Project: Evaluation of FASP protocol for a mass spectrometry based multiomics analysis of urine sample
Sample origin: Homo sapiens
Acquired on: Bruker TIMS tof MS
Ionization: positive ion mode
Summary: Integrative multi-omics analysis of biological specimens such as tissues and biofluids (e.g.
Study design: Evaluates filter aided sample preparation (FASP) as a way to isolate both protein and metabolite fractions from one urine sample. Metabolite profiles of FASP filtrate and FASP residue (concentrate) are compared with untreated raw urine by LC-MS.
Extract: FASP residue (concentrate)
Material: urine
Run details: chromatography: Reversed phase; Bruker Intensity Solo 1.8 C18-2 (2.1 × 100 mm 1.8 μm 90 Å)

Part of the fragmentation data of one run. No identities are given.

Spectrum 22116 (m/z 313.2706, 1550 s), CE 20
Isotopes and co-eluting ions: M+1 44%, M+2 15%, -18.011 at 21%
BEGIN PEAKS
m/z: 43.053 height: 62;
m/z: 45.033 height: 83;
m/z: 46.035 height: 100;
m/z: 113.016 height: 14;
m/z: 250.067 height: 14;
m/z: 261.831 height: 14
END PEAKS

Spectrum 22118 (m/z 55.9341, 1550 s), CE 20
BEGIN PEAKS
m/z: 55.934 height: 100
END PEAKS

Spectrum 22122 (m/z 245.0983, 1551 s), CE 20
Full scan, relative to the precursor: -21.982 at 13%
BEGIN PEAKS
m/z: 94.591 height: 100;
m/z: 143.136 height: 100;
m/z: 148.616 height: 100
END PEAKS

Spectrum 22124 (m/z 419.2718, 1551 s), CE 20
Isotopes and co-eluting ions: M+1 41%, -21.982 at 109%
BEGIN PEAKS
m/z: 228.200 height: 24;
m/z: 249.925 height: 24;
m/z: 273.009 height: 100;
m/z: 393.193 height: 92;
m/z: 406.912 height: 24;
m/z: 419.272 height: 95
END PEAKS

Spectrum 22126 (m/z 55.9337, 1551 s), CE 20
BEGIN PEAKS
m/z: 43.835 height: 6;
m/z: 55.934 height: 100
END PEAKS

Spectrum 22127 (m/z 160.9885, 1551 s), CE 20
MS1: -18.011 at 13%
BEGIN PEAKS
m/z: 55.934 height: 100;
m/z: 56.940 height: 94;
m/z: 59.934 height: 19;
m/z: 66.643 height: 19
END PEAKS

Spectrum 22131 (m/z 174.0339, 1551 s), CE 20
BEGIN PEAKS
m/z: 51.961 height: 11;
m/z: 55.932 height: 100;
m/z: 110.456 height: 11
END PEAKS

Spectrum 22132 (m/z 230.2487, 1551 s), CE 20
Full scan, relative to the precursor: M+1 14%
BEGIN PEAKS
m/z: 62.060 height: 100;
m/z: 62.071 height: 32;
m/z: 72.080 height: 96;
m/z: 151.966 height: 75;
m/z: 156.975 height: 67
END PEAKS

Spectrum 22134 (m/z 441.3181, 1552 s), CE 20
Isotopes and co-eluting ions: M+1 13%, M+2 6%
BEGIN PEAKS
m/z: 45.034 height: 49;
m/z: 46.054 height: 14;
m/z: 121.061 height: 44;
m/z: 176.963 height: 79;
m/z: 271.145 height: 61;
m/z: 291.235 height: 49;
m/z: 316.181 height: 100;
m/z: 343.946 height: 66
END PEAKS

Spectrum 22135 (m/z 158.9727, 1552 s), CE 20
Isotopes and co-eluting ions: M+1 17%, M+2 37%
BEGIN PEAKS
m/z: 55.934 height: 100;
m/z: 56.942 height: 81;
m/z: 123.712 height: 17
END PEAKS

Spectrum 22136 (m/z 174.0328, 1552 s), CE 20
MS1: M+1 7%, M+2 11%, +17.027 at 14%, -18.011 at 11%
BEGIN PEAKS
m/z: 67.436 height: 100
END PEAKS

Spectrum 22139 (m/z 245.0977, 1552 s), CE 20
BEGIN PEAKS
m/z: 43.053 height: 100;
m/z: 59.055 height: 51;
m/z: 71.083 height: 32;
m/z: 77.079 height: 56;
m/z: 114.946 height: 46;
m/z: 226.250 height: 30;
m/z: 239.049 height: 11
END PEAKS

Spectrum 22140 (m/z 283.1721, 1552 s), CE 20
BEGIN PEAKS
m/z: 43.018 height: 32;
m/z: 45.033 height: 100;
m/z: 48.742 height: 7;
m/z: 49.059 height: 7;
m/z: 52.832 height: 7;
m/z: 55.054 height: 54;
m/z: 57.070 height: 31;
m/z: 71.085 height: 30;
m/z: 124.192 height: 7;
m/z: 162.638 height: 7;
m/z: 174.471 height: 7;
m/z: 209.954 height: 18;
m/z: 229.963 height: 7
END PEAKS

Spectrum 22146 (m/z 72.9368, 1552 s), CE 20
BEGIN PEAKS
m/z: 46.839 height: 100;
m/z: 49.598 height: 100
END PEAKS

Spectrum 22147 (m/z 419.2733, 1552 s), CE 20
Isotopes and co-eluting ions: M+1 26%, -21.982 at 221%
BEGIN PEAKS
m/z: 87.006 height: 12;
m/z: 177.930 height: 12;
m/z: 346.873 height: 36;
m/z: 398.996 height: 12;
m/z: 419.276 height: 100
END PEAKS

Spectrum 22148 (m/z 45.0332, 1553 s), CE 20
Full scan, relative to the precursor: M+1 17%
BEGIN PEAKS
m/z: 44.259 height: 33;
m/z: 44.980 height: 100
END PEAKS

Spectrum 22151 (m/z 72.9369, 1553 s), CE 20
BEGIN PEAKS
m/z: 55.934 height: 100;
m/z: 72.937 height: 37
END PEAKS

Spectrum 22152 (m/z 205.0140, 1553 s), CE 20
BEGIN PEAKS
m/z: 43.017 height: 100;
m/z: 48.051 height: 15;
m/z: 85.421 height: 15;
m/z: 120.189 height: 15;
m/z: 141.585 height: 15;
m/z: 164.033 height: 44
END PEAKS

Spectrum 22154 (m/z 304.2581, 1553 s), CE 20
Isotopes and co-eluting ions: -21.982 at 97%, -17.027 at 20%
BEGIN PEAKS
m/z: 43.017 height: 100;
m/z: 80.947 height: 79;
m/z: 161.094 height: 44;
m/z: 275.230 height: 57
END PEAKS

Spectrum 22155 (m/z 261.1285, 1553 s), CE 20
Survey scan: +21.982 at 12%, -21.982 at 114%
BEGIN PEAKS
m/z: 57.954 height: 20;
m/z: 71.926 height: 53;
m/z: 83.021 height: 100;
m/z: 134.178 height: 20;
m/z: 200.990 height: 60
END PEAKS

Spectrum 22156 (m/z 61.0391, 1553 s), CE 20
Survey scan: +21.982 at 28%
BEGIN PEAKS
m/z: 43.984 height: 100
END PEAKS

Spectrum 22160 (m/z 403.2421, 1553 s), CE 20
BEGIN PEAKS
m/z: 111.632 height: 17;
m/z: 158.432 height: 17;
m/z: 196.840 height: 94;
m/z: 235.601 height: 17;
m/z: 235.842 height: 17;
m/z: 308.440 height: 100;
m/z: 335.300 height: 17
END PEAKS

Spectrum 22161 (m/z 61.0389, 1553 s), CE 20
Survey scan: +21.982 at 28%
BEGIN PEAKS
m/z: 45.148 height: 100;
m/z: 51.637 height: 100
END PEAKS

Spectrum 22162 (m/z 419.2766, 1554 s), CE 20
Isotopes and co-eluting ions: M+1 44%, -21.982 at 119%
BEGIN PEAKS
m/z: 119.858 height: 5;
m/z: 147.990 height: 27;
m/z: 184.981 height: 11;
m/z: 245.907 height: 27;
m/z: 284.263 height: 15;
m/z: 314.076 height: 13;
m/z: 359.217 height: 12;
m/z: 419.272 height: 100
END PEAKS

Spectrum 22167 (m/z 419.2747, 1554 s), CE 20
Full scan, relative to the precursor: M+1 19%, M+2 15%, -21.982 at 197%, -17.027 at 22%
BEGIN PEAKS
m/z: 50.407 height: 13;
m/z: 64.778 height: 13;
m/z: 110.456 height: 13;
m/z: 204.888 height: 13;
m/z: 238.877 height: 69;
m/z: 314.542 height: 13;
m/z: 419.275 height: 100
END PEAKS

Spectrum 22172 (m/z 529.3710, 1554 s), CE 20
BEGIN PEAKS
m/z: 43.054 height: 44;
m/z: 45.034 height: 100;
m/z: 71.084 height: 37;
m/z: 134.087 height: 47;
m/z: 329.946 height: 31;
m/z: 343.961 height: 9;
m/z: 401.732 height: 9;
m/z: 418.833 height: 34;
m/z: 441.308 height: 45
END PEAKS

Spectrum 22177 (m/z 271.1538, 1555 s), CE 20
BEGIN PEAKS
m/z: 43.053 height: 100;
m/z: 123.959 height: 52;
m/z: 156.974 height: 62;
m/z: 168.944 height: 68;
m/z: 212.956 height: 27;
m/z: 213.000 height: 75
END PEAKS

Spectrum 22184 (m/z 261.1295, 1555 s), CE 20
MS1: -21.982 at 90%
BEGIN PEAKS
m/z: 53.038 height: 48;
m/z: 57.069 height: 75;
m/z: 70.957 height: 67;
m/z: 127.888 height: 60;
m/z: 145.098 height: 62;
m/z: 252.136 height: 11;
m/z: 261.128 height: 100
END PEAKS

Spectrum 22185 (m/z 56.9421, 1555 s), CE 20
BEGIN PEAKS
m/z: 56.943 height: 100;
m/z: 81.697 height: 17;
m/z: 86.833 height: 17;
m/z: 143.919 height: 17;
m/z: 183.828 height: 17;
m/z: 434.408 height: 17;
m/z: 545.733 height: 17;
m/z: 569.758 height: 17;
m/z: 594.803 height: 17;
m/z: 645.487 height: 17
END PEAKS

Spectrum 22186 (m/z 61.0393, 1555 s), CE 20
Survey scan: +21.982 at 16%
BEGIN PEAKS
m/z: 43.984 height: 100;
m/z: 51.337 height: 32
END PEAKS
